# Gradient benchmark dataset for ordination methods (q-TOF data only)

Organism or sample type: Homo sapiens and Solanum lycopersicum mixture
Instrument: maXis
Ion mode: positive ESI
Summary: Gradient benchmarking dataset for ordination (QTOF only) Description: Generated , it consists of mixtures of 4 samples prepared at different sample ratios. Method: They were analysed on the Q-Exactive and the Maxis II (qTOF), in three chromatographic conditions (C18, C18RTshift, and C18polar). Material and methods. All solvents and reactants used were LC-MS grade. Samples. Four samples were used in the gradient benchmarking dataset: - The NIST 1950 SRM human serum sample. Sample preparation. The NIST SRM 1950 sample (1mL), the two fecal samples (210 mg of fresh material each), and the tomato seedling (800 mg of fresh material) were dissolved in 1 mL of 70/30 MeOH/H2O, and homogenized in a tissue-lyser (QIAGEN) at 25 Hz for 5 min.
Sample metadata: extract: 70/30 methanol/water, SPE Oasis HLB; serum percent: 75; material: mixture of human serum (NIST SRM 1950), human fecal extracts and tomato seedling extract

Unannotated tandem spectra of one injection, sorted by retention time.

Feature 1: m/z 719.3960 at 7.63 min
m/z 719.3979, 100 / 491.2632, 27 / 469.2010, 9 / 251.1267, 7 / 91.0410, 6 / 469.2796, 4 / 492.2681, 4 / 183.0488, 4 / 299.2442, 4 / 622.0283, 3 / 253.1029, 3 / 184.0761, 3

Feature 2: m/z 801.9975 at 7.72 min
m/z 104.1072, 100 / 485.2643, 53 / 544.3425, 45 / 184.0742, 43 / 522.3595, 17 / 504.3426, 12 / 486.2702, 10 / 536.3715, 8 / 545.3405, 8 / 105.1103, 8 / 485.1966, 7 / 240.0973, 7 / 544.2855, 6 / 560.3029, 6 / 314.0695, 6 / 475.2118, 6 / 339.2928, 6 / 511.7901, 5 / 541.3304, 5 / 445.2715, 5 / 505.2627, 5 / 185.0818, 5 / 106.1164, 5 / 378.9868, 4 / 402.0513, 4

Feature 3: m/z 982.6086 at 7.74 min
m/z 522.3564, 100 / 184.0734, 58 / 523.3581, 36 / 104.1080, 33 / 185.0733, 8 / 522.2861, 7 / 544.3346, 6 / 485.2616, 5 / 524.3690, 5 / 545.3279, 5 / 505.3385, 4 / 332.0846, 4 / 496.3466, 4 / 504.3421, 3

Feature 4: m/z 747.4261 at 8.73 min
m/z 747.4293, 100 / 519.2930, 37 / 104.1067, 10 / 469.2050, 7 / 135.1187, 5 / 520.3049, 5 / 487.2893, 5 / 470.2082, 5 / 524.3727, 4 / 184.0740, 4 / 342.2986, 4 / 622.0255, 4 / 146.1066, 4 / 311.1409, 4 / 103.0965, 4

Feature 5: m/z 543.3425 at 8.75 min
m/z 487.2787, 100 / 104.1068, 54 / 341.3061, 43 / 146.9820, 22 / 506.3598, 18 / 184.0744, 12 / 477.2306, 9 / 506.2913, 8 / 507.3613, 6 / 488.2776, 5 / 334.9552, 5 / 216.9806, 4 / 342.3126, 4 / 341.2365, 4 / 105.1121, 4 / 443.2521, 4 / 198.9703, 4 / 447.2163, 4 / 124.9987, 3 / 95.0858, 3 / 240.1030, 3 / 296.9449, 3 / 254.9897, 3 / 162.9475, 3 / 131.0939, 2 / 86.0971, 2 / 465.2224, 2 / 180.9599, 2 / 459.2168, 2 / 278.9407, 2 / 228.9761, 2 / 447.2915, 2 / 193.1151, 2 / 342.2514, 2 / 503.2341, 2 / 543.3436, 2

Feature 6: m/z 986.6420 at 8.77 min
m/z 524.3725, 100 / 184.0721, 37 / 525.3740, 29 / 104.1069, 23 / 506.3616, 9 / 546.3494, 7 / 526.3726, 6 / 185.0763, 4 / 258.1183, 2 / 547.3475, 2 / 341.2981, 2 / 507.3857, 1 / 487.2736, 1 / 125.0011, 1 / 275.1993, 1 / 524.2546, 1

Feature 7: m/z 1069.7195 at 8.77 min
m/z 546.3541, 100 / 104.1065, 48 / 487.2782, 42 / 547.3512, 26 / 524.3707, 16 / 488.2780, 12 / 184.0753, 12 / 1069.7169, 8 / 538.4018, 6 / 105.1056, 5 / 485.2790, 5 / 548.3499, 4 / 106.1072, 3 / 506.3440, 3 / 84.0865, 3 / 411.0886, 3 / 716.3488, 3

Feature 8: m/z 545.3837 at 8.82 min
m/z 487.2802, 100 / 104.1073, 64 / 341.3044, 36 / 146.9803, 36 / 488.2821, 17 / 172.9493, 7 / 267.1589, 7 / 221.0206, 7 / 184.0731, 6 / 506.2925, 6 / 489.2748, 6 / 164.9592, 5 / 105.1116, 5 / 147.9914, 5 / 193.1165, 5 / 260.9218, 5 / 545.3878, 5 / 443.2534, 4 / 159.1154, 4 / 182.9677, 4 / 488.2317, 4 / 165.1910, 4 / 285.1041, 4 / 162.9450, 4 / 341.2494, 4 / 339.2198, 3 / 506.3513, 3 / 258.0423, 3 / 107.0854, 3 / 131.0841, 3 / 161.0933, 3 / 105.0708, 3 / 527.3761, 3

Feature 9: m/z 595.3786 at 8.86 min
m/z 595.3793, 100 / 184.0750, 11 / 86.0925, 6 / 317.1841, 6 / 189.0518, 5 / 98.9799, 5 / 469.2522, 5

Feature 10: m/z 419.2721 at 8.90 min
m/z 419.2774, 100 / 155.0102, 17 / 98.9845, 10 / 183.0405, 6 / 333.1698, 6 / 293.1351, 5 / 127.0350, 3 / 144.0441, 2 / 173.0446, 2 / 294.1311, 2 / 334.1757, 2 / 203.0246, 2 / 339.2067, 2 / 285.1796, 2 / 155.0683, 2 / 185.0208, 2 / 163.1454, 1 / 171.0665, 1

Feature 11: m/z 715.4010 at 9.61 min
m/z 715.4072, 100 / 491.2590, 25 / 465.1988, 12 / 247.1243, 7 / 267.1287, 5 / 123.0802, 5 / 155.1088, 5 / 263.1004, 5 / 469.2975, 5 / 621.9951, 4

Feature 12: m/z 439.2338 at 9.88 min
m/z 337.2040, 100 / 319.1959, 49 / 338.2010, 28 / 437.1891, 10 / 339.2198, 8 / 207.0975, 8 / 320.1958, 6 / 360.2258, 5

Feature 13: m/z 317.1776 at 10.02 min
m/z 317.1771, 100 / 171.0327, 7 / 231.0887, 7 / 128.9824, 5 / 239.0993, 5 / 146.9968, 4 / 229.0977, 4 / 119.0182, 4 / 160.9906, 4 / 173.1323, 4 / 261.1178, 4 / 110.9721, 4 / 213.1250, 4 / 105.0712, 4 / 308.1520, 3 / 95.0734, 3 / 285.1298, 3 / 148.0556, 3 / 185.0566, 3 / 117.0650, 3 / 215.0531, 3

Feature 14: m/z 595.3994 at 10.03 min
m/z 317.1791, 100 / 335.1890, 39 / 318.1812, 22 / 336.1918, 7 / 319.1834, 2 / 358.1996, 1

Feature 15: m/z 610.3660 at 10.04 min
m/z 332.1464, 100 / 333.1517, 58 / 330.1269, 57 / 331.1335, 35 / 282.0989, 22 / 303.1018, 21 / 264.0794, 21 / 326.1017, 21 / 328.1178, 20 / 255.0660, 18 / 256.0749, 18 / 289.0869, 17 / 284.1200, 17 / 129.9713, 16 / 334.1544, 16 / 329.1162, 15 / 278.0910, 14 / 183.9793, 14 / 301.0837, 12 / 225.0459, 11 / 228.0613, 11 / 193.9989, 11 / 277.0899, 10 / 213.0331, 10 / 269.0818, 10 / 290.1031, 10 / 275.0657, 10 / 242.0706, 9 / 279.0852, 9 / 227.0367, 9 / 364.1295, 9 / 302.0863, 9 / 243.0814, 9 / 263.0779, 9 / 286.0660, 9 / 123.0410, 9

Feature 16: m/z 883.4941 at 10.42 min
m/z 883.4990, 100 / 659.3790, 6 / 184.0686, 6 / 628.2594, 5 / 627.2642, 4 / 229.0427, 4 / 721.4393, 4

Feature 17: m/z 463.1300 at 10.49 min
m/z 225.0426, 100 / 299.0639, 81 / 223.0632, 55 / 300.0605, 27 / 281.0525, 25 / 207.0301, 25 / 285.0112, 19 / 184.9511, 17 / 267.0016, 14 / 224.0616, 11 / 282.0513, 10 / 226.0447, 10 / 301.0584, 10 / 287.0109, 10 / 355.0698, 8 / 283.0340, 7 / 186.9491, 7 / 356.0724, 6 / 149.0415, 6 / 227.0246, 6 / 209.0143, 6 / 313.2078, 6 / 331.2151, 5 / 208.0363, 5 / 359.0306, 5 / 299.0058, 5 / 268.0067, 5 / 228.0361, 5 / 286.0132, 4 / 265.0242, 4 / 268.9767, 4 / 113.0221, 4 / 148.9771, 4 / 213.1326, 4

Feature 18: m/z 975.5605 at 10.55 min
m/z 975.5655, 100 / 353.2668, 11 / 681.3481, 9 / 354.2649, 8 / 697.3228, 7 / 644.0084, 6 / 622.0219, 5 / 109.1013, 4

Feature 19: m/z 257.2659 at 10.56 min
m/z 257.2665, 100 / 151.9403, 85 / 158.9809, 55 / 130.1199, 47 / 115.9629, 40 / 102.0893, 38 / 149.9464, 36 / 202.8685, 33 / 158.1534, 32 / 193.9947, 30 / 230.8725, 29 / 133.9720, 27 / 141.9734, 27 / 189.8671, 26 / 166.9776, 25 / 109.1014, 24 / 191.9273, 24 / 88.0803, 23 / 191.9955, 22 / 207.8737, 22 / 212.8787, 21

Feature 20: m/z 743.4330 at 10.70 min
m/z 743.4355, 100 / 307.2302, 17 / 465.2019, 13 / 121.0973, 10 / 519.2880, 9 / 335.2679, 8 / 147.0975, 7 / 583.4400, 7 / 133.1028, 7 / 93.0677, 6 / 520.3000, 6 / 247.1256, 6 / 317.2408, 5 / 259.2074, 5 / 184.0777, 5

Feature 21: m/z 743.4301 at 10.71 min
m/z 743.4338, 100 / 519.2896, 13 / 465.2158, 12 / 520.2871, 9 / 583.4459, 7 / 207.1388, 6 / 307.2253, 5 / 243.0848, 5 / 335.2475, 4 / 109.1036, 4 / 184.0679, 4 / 123.0355, 3 / 111.1125, 3 / 519.2518, 3 / 218.9788, 3 / 622.0286, 3 / 215.1777, 3 / 101.0247, 3 / 145.0944, 3 / 201.1605, 3 / 313.8998, 3 / 371.2272, 3

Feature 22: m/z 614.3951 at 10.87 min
m/z 334.1618, 100 / 335.1646, 47 / 295.0985, 34 / 332.1505, 27 / 277.0916, 25 / 278.0928, 21 / 291.1026, 11 / 275.0745, 10 / 269.0836, 10 / 289.0904, 9 / 255.0648, 9 / 238.0657, 9 / 333.1472, 8 / 337.1711, 8 / 296.0959, 8 / 336.1676, 7 / 290.0995, 7 / 276.0812, 7 / 292.1141, 7 / 263.0791, 7 / 303.1031, 7 / 215.0415, 6 / 195.0960, 6 / 250.0633, 6 / 330.1311, 6 / 334.0923, 6 / 123.0436, 5 / 237.0576, 5 / 281.0788, 5 / 239.0605, 5 / 183.9832, 5 / 128.9658, 5 / 174.9804, 5 / 279.0950, 5 / 395.2003, 5 / 270.0296, 4

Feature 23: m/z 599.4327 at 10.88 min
m/z 337.2048, 100 / 319.1939, 41 / 338.2077, 20 / 320.1985, 9 / 157.1027, 4 / 360.2180, 4 / 339.2117, 3 / 221.1505, 3 / 355.2115, 3 / 197.1333, 3 / 147.1153, 2 / 145.0999, 2 / 249.1555, 2 / 185.1377, 2 / 335.1635, 2 / 201.1262, 2 / 251.1836, 2 / 131.0858, 2 / 211.1465, 2 / 165.0895, 1 / 123.1190, 1 / 338.1462, 1 / 198.1373, 1 / 173.1010, 1 / 181.1002, 1 / 121.0627, 1 / 210.1373, 1 / 183.1183, 1 / 199.1098, 1 / 123.0425, 1 / 247.1675, 1 / 167.0435, 1 / 597.6122, 1 / 287.1967, 1 / 361.2193, 1 / 237.1252, 1

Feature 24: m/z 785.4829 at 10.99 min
m/z 184.0732, 100 / 785.4830, 70 / 491.2672, 13 / 535.2826, 8 / 185.0794, 8 / 275.1961, 6 / 609.4518, 6 / 529.3876, 5 / 135.1172, 5 / 104.1083, 4 / 145.1012, 4 / 519.2751, 4 / 185.0425, 4 / 332.9954, 4 / 190.9470, 3 / 335.2568, 3 / 229.1458, 3 / 133.9735, 3 / 177.1254, 3

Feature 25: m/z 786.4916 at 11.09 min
m/z 184.0731, 100 / 786.4858, 60 / 491.2615, 35 / 535.2888, 8 / 536.2939, 8 / 492.2707, 7 / 125.0010, 6 / 313.2639, 5 / 335.2520, 4 / 181.0964, 3 / 610.4519, 3 / 185.0741, 3 / 261.2171, 3 / 173.0974, 3 / 304.2641, 3 / 243.0663, 3 / 257.1890, 3 / 365.3178, 3 / 239.1847, 3 / 323.1406, 3

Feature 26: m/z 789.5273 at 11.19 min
m/z 184.0737, 100 / 335.2592, 43 / 786.4864, 18 / 529.3800, 9 / 185.0780, 7 / 109.1002, 7 / 309.2026, 6 / 569.4223, 6 / 261.2216, 6 / 275.1999, 6 / 787.4727, 6 / 336.2575, 5 / 258.1974, 5 / 269.1775, 5 / 133.1041, 5 / 787.5860, 5 / 145.1036, 5 / 121.0970, 4 / 267.1527, 4 / 380.2115, 4 / 147.1160, 4 / 175.1529, 4 / 453.2474, 4 / 131.0839, 4 / 83.0483, 3 / 146.1091, 3 / 173.0420, 3 / 283.1749, 3 / 295.1543, 3

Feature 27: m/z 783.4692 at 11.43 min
m/z 184.0723, 100 / 783.4622, 56 / 491.2649, 10 / 185.0780, 8 / 534.2774, 5 / 315.1954, 5 / 492.2696, 4 / 289.1764, 4 / 291.1897, 3 / 223.1271, 3 / 519.2936, 3 / 603.4636, 3 / 76.9594, 3 / 231.2162, 3 / 125.0006, 3 / 179.1000, 3 / 146.0542, 3 / 157.0810, 3

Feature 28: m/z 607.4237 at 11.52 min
m/z 591.2656, 100 / 559.2236, 67 / 531.2430, 57 / 329.1735, 54 / 550.2536, 53 / 549.2408, 49 / 347.1830, 30 / 592.2707, 30 / 486.1967, 25 / 532.2352, 25 / 476.2242, 23 / 515.2516, 23 / 577.2451, 22 / 486.2251, 21 / 499.2117, 20 / 459.2243, 20 / 560.2350, 19 / 551.2554, 18 / 308.1521, 17 / 116.9620, 17 / 503.2278, 16 / 485.2441, 16 / 142.9794, 15 / 411.2125, 15 / 578.2416, 14 / 123.9486, 13 / 311.1698, 13 / 549.2946, 13 / 160.9911, 13 / 162.9690, 12 / 208.0196, 12 / 113.9755, 12 / 328.1758, 11 / 105.0731, 11 / 348.1891, 11 / 186.9927, 11

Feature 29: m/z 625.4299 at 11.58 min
m/z 622.0294, 100 / 623.0317, 37 / 540.0058, 14 / 477.9895, 6 / 558.0179, 5 / 541.0102, 4 / 393.9707, 4 / 475.9946, 4 / 455.9871, 3 / 331.9546, 3 / 415.9732, 3 / 413.9766, 2 / 559.0169, 2 / 289.9426, 1 / 478.9913, 1 / 351.9590, 1

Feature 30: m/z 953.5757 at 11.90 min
m/z 953.5794, 100 / 697.3404, 9 / 791.5223, 4 / 659.3741, 4 / 451.1616, 4 / 297.2546, 4 / 306.9850, 4 / 334.2371, 3

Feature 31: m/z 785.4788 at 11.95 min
m/z 184.0734, 100 / 785.4876, 31 / 185.0732, 8 / 491.2659, 5 / 535.2869, 3 / 186.0748, 2 / 145.0984, 2 / 317.2064, 2 / 782.5799, 2 / 783.5632, 2 / 595.1884, 1 / 109.1013, 1 / 291.1924, 1

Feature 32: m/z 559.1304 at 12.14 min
m/z 559.1310, 100 / 225.0529, 15 / 301.0640, 10 / 227.0395, 8 / 356.0739, 6 / 203.0358, 6 / 302.0602, 6 / 224.0612, 5 / 287.0044, 5 / 123.0465, 5 / 161.9795, 5 / 193.0891, 5 / 284.0496, 5

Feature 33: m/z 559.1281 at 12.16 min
m/z 559.1312, 100 / 357.0693, 9 / 301.0574, 8 / 225.0505, 7 / 287.0013, 6 / 223.0619, 4 / 226.0458, 3 / 356.0629, 3 / 227.0518, 3 / 300.0607, 3 / 299.0642, 3 / 285.0066, 2 / 209.0231, 2 / 355.0752, 2 / 224.0631, 2 / 374.0951, 2 / 358.0665, 2 / 302.0552, 2 / 288.0134, 1 / 284.0356, 1 / 359.0403, 1 / 303.0594, 1 / 269.0035, 1 / 228.0386, 1 / 286.0081, 1 / 109.0641, 1 / 283.0553, 1 / 356.9978, 1

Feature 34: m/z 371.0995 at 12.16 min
m/z 285.0089, 100 / 267.0001, 56 / 299.0600, 43 / 268.9796, 25 / 286.0100, 17 / 283.0290, 16 / 281.0522, 15 / 169.0358, 13 / 269.9771, 12 / 287.0013, 11 / 225.0427, 10 / 167.0528, 9 / 303.0190, 9 / 270.9763, 9 / 267.9990, 8 / 300.0583, 7 / 301.0619, 7 / 266.9508, 5 / 265.0309, 5 / 158.9965, 4 / 282.0529, 4 / 250.9679, 4 / 265.1901, 4 / 86.0945, 3 / 209.0718, 3 / 355.0666, 3 / 147.1154, 3 / 356.0731, 3

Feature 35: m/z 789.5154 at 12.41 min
m/z 184.0731, 100 / 275.2003, 31 / 335.2568, 29 / 219.1730, 22 / 609.4454, 9 / 185.0742, 7 / 336.2609, 6 / 610.4540, 6 / 349.2353, 6 / 335.2118, 5 / 97.0666, 5 / 276.2086, 4 / 787.1519, 4 / 257.1873, 3 / 145.0992, 3 / 135.1209, 3 / 786.5995, 3 / 104.9771, 3 / 223.1331, 3 / 133.1065, 3 / 177.1262, 2 / 611.4601, 2 / 197.0808, 2 / 205.1279, 2 / 124.9962, 2

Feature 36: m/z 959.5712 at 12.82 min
m/z 959.5690, 100 / 681.3446, 13 / 682.3539, 6 / 335.2560, 2 / 681.2819, 2 / 365.1148, 2 / 797.5128, 2 / 297.1425, 2 / 423.3089, 1 / 259.1882, 1

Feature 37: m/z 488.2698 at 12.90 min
m/z 317.1784, 100 / 335.1897, 33 / 318.1819, 16 / 335.2589, 15 / 336.1884, 11 / 170.9955, 8 / 109.0986, 5 / 115.0402, 5 / 177.0105, 5 / 167.0477, 4 / 154.9956, 4 / 147.0332, 4

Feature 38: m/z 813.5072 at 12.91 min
m/z 813.5087, 100 / 184.0733, 69 / 519.2944, 14 / 535.2856, 13 / 317.2092, 11 / 243.0819, 5 / 335.2520, 4

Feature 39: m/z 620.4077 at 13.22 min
m/z 540.0060, 100 / 477.9885, 35 / 558.0172, 31 / 475.9929, 24 / 455.9867, 21 / 393.9704, 18 / 413.9760, 14 / 415.9736, 13 / 541.0097, 10 / 331.9521, 9 / 351.9613, 8 / 289.9417, 6 / 353.9546, 5 / 478.9876, 5 / 457.9818, 5 / 395.9644, 4 / 269.9352, 4 / 290.9275, 4 / 291.9386, 4 / 125.9911, 4 / 274.9309, 3 / 333.9505, 3 / 349.9670, 3 / 309.9513, 3 / 352.9440, 3 / 287.9513, 3 / 247.9328, 3 / 411.9775, 3 / 373.9629, 3 / 559.0180, 3 / 329.9574, 3 / 248.9806, 3 / 391.9767, 2 / 311.9478, 2 / 602.0266, 2 / 336.9485, 2

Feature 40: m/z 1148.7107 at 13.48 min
m/z 469.2765, 100 / 803.4222, 38 / 307.2264, 34 / 470.2824, 24 / 335.2595, 23 / 497.3126, 22 / 804.4295, 17 / 805.4254, 16 / 498.3177, 13 / 335.1496, 13 / 215.1792, 9 / 233.1893, 8 / 308.2280, 8 / 543.2197, 8 / 806.4296, 7 / 121.1026, 6 / 571.2423, 6 / 775.4619, 6 / 807.4142, 5 / 333.1522, 5 / 471.2936, 5 / 381.1584, 5 / 776.4542, 5 / 311.0746, 5 / 305.1069, 5 / 127.0393, 5 / 261.2201, 5 / 775.9590, 5 / 567.4557, 5 / 383.1686, 5 / 337.1490, 4 / 279.0877, 4 / 332.1531, 4 / 285.0680, 4 / 135.1135, 4 / 336.1467, 4
